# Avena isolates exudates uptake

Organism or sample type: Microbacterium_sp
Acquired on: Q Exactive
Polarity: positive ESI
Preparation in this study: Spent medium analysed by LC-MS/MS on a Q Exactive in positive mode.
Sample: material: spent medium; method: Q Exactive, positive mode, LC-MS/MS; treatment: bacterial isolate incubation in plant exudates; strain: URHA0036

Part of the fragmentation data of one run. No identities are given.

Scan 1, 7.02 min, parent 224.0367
58.9960	6
69.0708	62
69.9651	3
108.0353	4
120.0447	83
120.9957	15
121.0285	4
129.8655	4
178.0324	33
184.9585	4
207.0692	15
224.0376	100

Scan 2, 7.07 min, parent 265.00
223.9770	34
241.9876	100
256.0033	29
265.0036	83

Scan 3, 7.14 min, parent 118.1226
58.0661	15
59.0739	13
72.0816	22
74.0973	6
91.0549	2
100.1127	37
101.1161	2
118.1230	100

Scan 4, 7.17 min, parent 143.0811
55.0553	8
60.0453	17
62.0610	18
81.0455	69
83.0610	5
83.0860	8
85.0652	8
95.0611	53
98.0606	7
100.0334	5
101.9502	6
125.0712	87
125.1078	8
143.0819	100

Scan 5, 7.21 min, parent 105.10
58.0661	9
59.0739	3
60.0818	100
61.0851	5

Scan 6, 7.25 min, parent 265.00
79.9165	4
94.8684	4
223.9775	35
241.9877	100
256.0038	31
265.0036	95

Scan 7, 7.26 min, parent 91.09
70.0660	7
72.0816	100
73.0849	10

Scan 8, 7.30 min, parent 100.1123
55.0552	44
59.0501	3
83.0863	100
84.0895	5
100.1127	24

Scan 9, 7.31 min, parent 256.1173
60.0454	100
90.0559	11
137.0599	4
212.8421	3
256.1183	15

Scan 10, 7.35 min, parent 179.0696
57.0345	11
79.0551	8
88.0221	5
105.0340	100
106.0374	3
123.0443	26
179.0713	33

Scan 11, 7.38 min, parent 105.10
58.0661	8
60.0818	100
61.0851	7

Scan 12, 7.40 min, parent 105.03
58.0661	8
60.0818	100
61.0851	6

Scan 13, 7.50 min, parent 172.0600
72.0453	19
82.0296	23
82.0659	20
84.0452	14
89.0717	28
98.0607	12
100.0399	18
100.0762	5
110.0610	7
126.0553	100
128.0345	62
144.0655	8
154.0500	35
172.0607	93

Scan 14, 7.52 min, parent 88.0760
70.0660	29
72.0452	4
72.0817	13
88.0764	100

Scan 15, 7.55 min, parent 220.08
58.0162	3
90.0557	4
140.9291	4
169.8075	4
220.0773	100

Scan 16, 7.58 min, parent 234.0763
59.0689	5
62.9825	5
112.0737	35
144.9933	100
146.9996	6
212.2065	7
234.0773	68

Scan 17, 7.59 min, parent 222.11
58.0661	26
116.9859	4
118.8636	3
119.0494	20
146.1243	3
178.1230	47
218.0814	3
222.1127	100

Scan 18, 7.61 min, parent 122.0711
68.0503	3
79.0549	3
81.0456	16
81.0704	3
82.0534	2
95.0610	98
122.0716	100

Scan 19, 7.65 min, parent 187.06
83.0863	5
88.0223	34
94.9008	1
105.0486	1
108.9307	1
113.0424	1
130.9388	1
142.0692	1
142.1307	1
159.9978	1
173.2025	1
187.0579	100

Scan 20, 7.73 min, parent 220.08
59.9967	2
60.9552	3
101.0151	3
130.0495	5
139.9873	3
158.1153	3
175.8968	3
184.0980	5
212.8277	3
220.0778	100

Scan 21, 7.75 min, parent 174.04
61.0406	2
98.9848	13
104.0713	3
111.0439	3
127.1057	3
128.1008	100
129.1049	16
139.0758	3
174.0390	31

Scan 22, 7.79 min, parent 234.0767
76.1122	4
83.3308	5
112.0739	22
143.6860	5
144.9933	100
216.3289	5
231.4705	6
234.0773	67

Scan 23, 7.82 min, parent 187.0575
60.0815	1
77.0043	1
83.0863	6
88.0223	40
97.8820	1
105.0488	2
130.9393	1
142.0686	1
144.1385	6
187.0581	100

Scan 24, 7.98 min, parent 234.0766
70.0511	3
112.0739	25
144.9932	100
213.7867	4
234.0769	71

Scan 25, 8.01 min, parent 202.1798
62.0610	11
102.0919	32
157.0481	1
184.0838	1
202.1805	100

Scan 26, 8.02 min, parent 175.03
98.9849	9
128.1014	10
129.0217	16
129.1051	100
140.0802	3
157.0167	53
175.0274	62

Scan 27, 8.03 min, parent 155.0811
95.0610	60
131.9614	3
137.0712	100
149.9727	3
155.0817	71

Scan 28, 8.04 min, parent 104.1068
58.0661	51
59.0695	2
60.0818	16
104.1076	100

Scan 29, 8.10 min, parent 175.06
98.9848	11
128.1008	11
129.0215	21
129.1050	100
156.0657	7
157.0166	48
175.0584	12

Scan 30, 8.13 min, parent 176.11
111.0817	3
128.1014	3
129.0217	5
129.1050	100
140.0797	3
149.0238	6
157.0168	11
159.0139	7
176.1137	6

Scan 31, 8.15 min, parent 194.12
58.0661	16
82.0548	3
89.0604	17
135.0439	26
194.1179	100

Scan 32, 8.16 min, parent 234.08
112.0740	26
144.9933	100
207.6128	2
234.0776	69

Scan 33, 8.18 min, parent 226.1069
60.0454	100
90.0557	11
107.0497	5
147.0446	2
226.1076	12

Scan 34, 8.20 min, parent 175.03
98.9847	13
128.1014	3
129.0219	31
129.1049	52
157.0166	78
158.0203	2
175.0273	100

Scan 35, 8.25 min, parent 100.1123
55.0553	42
59.0614	11
83.0863	100
84.0895	4
100.1128	26

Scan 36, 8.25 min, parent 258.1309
58.0661	7
155.0680	45
171.0631	100
172.0667	4
258.1316	78

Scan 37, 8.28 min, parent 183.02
63.0273	43
85.0294	14
121.0056	100

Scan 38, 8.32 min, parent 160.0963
70.0660	28
114.0553	5
114.0918	53
118.9678	3
133.0650	1
142.0863	7
160.0970	100

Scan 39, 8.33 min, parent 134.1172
53.0575	2
58.0660	4
72.0815	5
97.9840	3
98.0970	100
116.1074	28
134.1179	65

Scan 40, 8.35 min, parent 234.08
112.0738	29
144.9931	100
182.8374	2
234.0772	75

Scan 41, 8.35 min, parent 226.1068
56.0505	2
60.0454	100
90.0556	11
107.0495	5
147.0441	2
190.0863	2
226.1075	13

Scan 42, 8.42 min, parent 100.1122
55.0552	43
56.9658	2
59.0614	20
83.0863	100
84.0894	4
100.1127	25

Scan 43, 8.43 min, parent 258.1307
54.0635	2
155.0681	57
156.0709	3
171.0629	100
258.1316	99

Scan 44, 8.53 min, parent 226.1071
56.0506	3
60.0454	100
72.0452	3
90.0556	12
107.0498	5
147.0444	3
167.0544	4
226.1075	12

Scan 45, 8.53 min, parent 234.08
112.0738	34
144.9933	100
234.0769	70

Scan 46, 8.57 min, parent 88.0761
70.0661	29
72.0452	3
72.0817	15
88.0765	100

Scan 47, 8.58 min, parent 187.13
62.9828	3
83.0863	14
88.0223	100
104.9929	15
105.0484	3
142.0684	2
143.0079	4
169.1267	3
187.1265	54

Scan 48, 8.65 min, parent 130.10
70.0660	10
84.0816	100
85.0849	4
112.0874	2

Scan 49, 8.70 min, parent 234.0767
112.0737	27
131.1028	4
144.9932	100
212.8325	4
234.0773	72

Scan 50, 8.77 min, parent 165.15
87.1000	3
88.1066	72
101.0090	6
119.0193	47
120.1022	5
124.0245	10
137.0296	10
142.0352	100
143.0367	13
148.1272	54
160.0460	14
165.1540	5

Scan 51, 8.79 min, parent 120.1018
60.0454	59
93.9368	1
102.0556	3
102.0919	48
120.1024	100

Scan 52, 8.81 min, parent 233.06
69.9735	5
112.0736	23
144.9931	82
220.1420	5
233.0633	100

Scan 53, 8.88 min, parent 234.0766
69.9718	6
112.0739	29
144.9931	100
234.0771	72

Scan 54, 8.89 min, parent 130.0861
70.0660	100
74.0973	2
84.0815	24
100.0761	2
130.0865	45

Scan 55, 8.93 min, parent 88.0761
70.0660	28
72.0453	4
72.0817	15
88.0764	100

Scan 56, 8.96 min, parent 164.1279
58.0661	1
88.1066	7
101.0090	4
102.0918	6
119.0194	19
119.9790	1
120.1022	12
124.0246	3
137.0294	5
142.0351	50
148.1276	4
158.9627	1
160.0461	6
164.1284	100

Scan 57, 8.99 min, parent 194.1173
58.0661	15
89.0603	1
107.0498	1
135.0443	31
194.1178	100

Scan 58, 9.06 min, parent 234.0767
72.9712	4
74.9316	4
93.1212	5
112.0738	27
144.9931	100
201.7890	4
234.0770	59

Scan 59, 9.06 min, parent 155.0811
71.0990	3
95.0611	100
109.0763	4
120.1362	3
120.1460	4
131.9621	15
137.0712	91
149.9722	22
155.0816	39

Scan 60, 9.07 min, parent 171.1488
72.0452	40
83.0863	4
89.0717	77
94.0784	2
171.1495	100

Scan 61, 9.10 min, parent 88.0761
68.0503	1
70.0660	31
72.0453	4
72.0816	20
88.0764	100

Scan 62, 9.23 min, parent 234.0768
112.0740	27
144.9932	100
234.0774	68

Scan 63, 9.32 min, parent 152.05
58.0662	21
59.0739	27
106.0742	2
112.1409	3
134.0604	5
152.0474	100

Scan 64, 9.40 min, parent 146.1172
50.9890	1
55.0553	15
59.0500	1
64.9280	2
77.0195	2
83.0498	8
84.0815	9
101.0603	55
102.0634	2
121.9665	2
123.9647	12
128.1072	16
146.1177	100

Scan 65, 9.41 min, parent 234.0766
112.0741	23
144.9931	100
234.0773	73

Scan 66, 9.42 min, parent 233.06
85.9642	4
112.0739	26
116.1524	4
140.0787	3
144.9930	100
152.1268	4
174.0255	4
233.0632	88

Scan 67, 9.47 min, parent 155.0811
58.0660	3
61.9876	3
73.0768	3
95.0611	69
109.0765	4
131.9615	5
137.0712	100
138.0752	4
149.9722	16
155.0817	50

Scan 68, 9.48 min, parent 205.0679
57.0708	11
72.9794	2
100.0760	2
101.0174	32
116.0533	12
142.0348	21
149.0235	100
150.0264	3
163.9688	11
181.9793	5
205.0685	91

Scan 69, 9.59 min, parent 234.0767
112.0740	30
144.9932	100
163.0045	2
234.0778	70

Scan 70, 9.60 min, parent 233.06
51.0123	2
71.0530	3
72.9753	3
112.0736	22
121.0062	3
144.9932	89
164.0812	3
204.2133	3
233.0634	100

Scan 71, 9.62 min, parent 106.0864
70.0660	75
88.0764	100
106.0868	84

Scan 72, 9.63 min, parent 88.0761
70.0660	33
72.0452	3
72.0816	16
88.0764	100

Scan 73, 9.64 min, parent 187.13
83.0863	17
88.0222	100
104.9928	10
142.0685	4
146.0811	3
187.1267	55

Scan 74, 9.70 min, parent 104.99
58.0662	14
60.0818	100
70.0660	49
88.0764	75

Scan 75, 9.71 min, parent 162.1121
55.0553	6
60.0817	10
72.0453	2
73.0657	12
84.0816	7
85.0292	2
90.0557	16
102.0920	35
103.0396	11
103.0952	1
105.0340	1
126.0553	2
144.1021	2
162.1128	100

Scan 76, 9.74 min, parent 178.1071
88.0221	17
88.0401	2
88.0765	8
114.0919	12
132.1023	100
133.1059	2
149.0237	3
160.0974	3
178.1077	81

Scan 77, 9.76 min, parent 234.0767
112.0741	21
144.9933	100
151.9124	2
212.8427	3
234.0782	67

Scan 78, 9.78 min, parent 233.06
63.9192	3
107.1363	3
112.0737	24
121.9286	3
144.9931	80
203.0349	2
212.8425	3
233.0635	100

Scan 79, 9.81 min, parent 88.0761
70.0660	32
71.0693	1
72.0453	4
72.0817	15
88.0764	100

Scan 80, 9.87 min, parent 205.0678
52.0623	2
57.0708	13
69.0809	2
116.0534	11
142.0350	12
149.0236	100
150.0268	3
205.0684	40

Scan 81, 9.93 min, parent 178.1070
88.0223	17
88.0764	10
114.0920	14
132.1022	100
149.0235	3
160.0968	3
178.1076	90

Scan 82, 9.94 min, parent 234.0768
82.9298	2
112.0739	27
144.9932	100
212.8288	3
234.0773	72

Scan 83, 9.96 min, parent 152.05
58.0661	17
59.0740	29
79.0221	10
85.9191	3
115.9626	2
134.0604	5
135.0446	5
135.8768	2
140.0900	3
152.0477	100

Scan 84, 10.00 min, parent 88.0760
70.0660	30
72.0453	3
72.0816	15
88.0764	100

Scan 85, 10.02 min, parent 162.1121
58.0662	1
60.0818	14
61.0294	1
73.0293	4
76.0765	8
85.0294	1
87.0447	13
98.0608	6
105.0343	6
115.0325	1
126.0916	7
132.1026	1
144.1018	1
162.1127	100

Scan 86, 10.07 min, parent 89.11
70.0660	45
71.0693	5
72.0453	20
72.0816	100

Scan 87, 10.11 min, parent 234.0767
112.0736	23
144.9932	100
234.0773	67

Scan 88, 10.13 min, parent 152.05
58.0661	22
59.0740	20
60.0182	2
152.0475	100

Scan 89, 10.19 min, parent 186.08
83.0864	4
87.0449	15
88.0223	46
104.9931	4
114.0556	5
128.0710	30
130.0860	4
130.9384	4
140.0710	32
143.0456	5
158.0815	100
159.0851	3
186.0764	66

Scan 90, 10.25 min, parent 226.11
56.0508	3
60.0454	100
90.0556	4
114.9621	6
226.1078	14

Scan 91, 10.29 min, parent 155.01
57.0345	12
95.0608	2
98.9848	100
155.0106	16
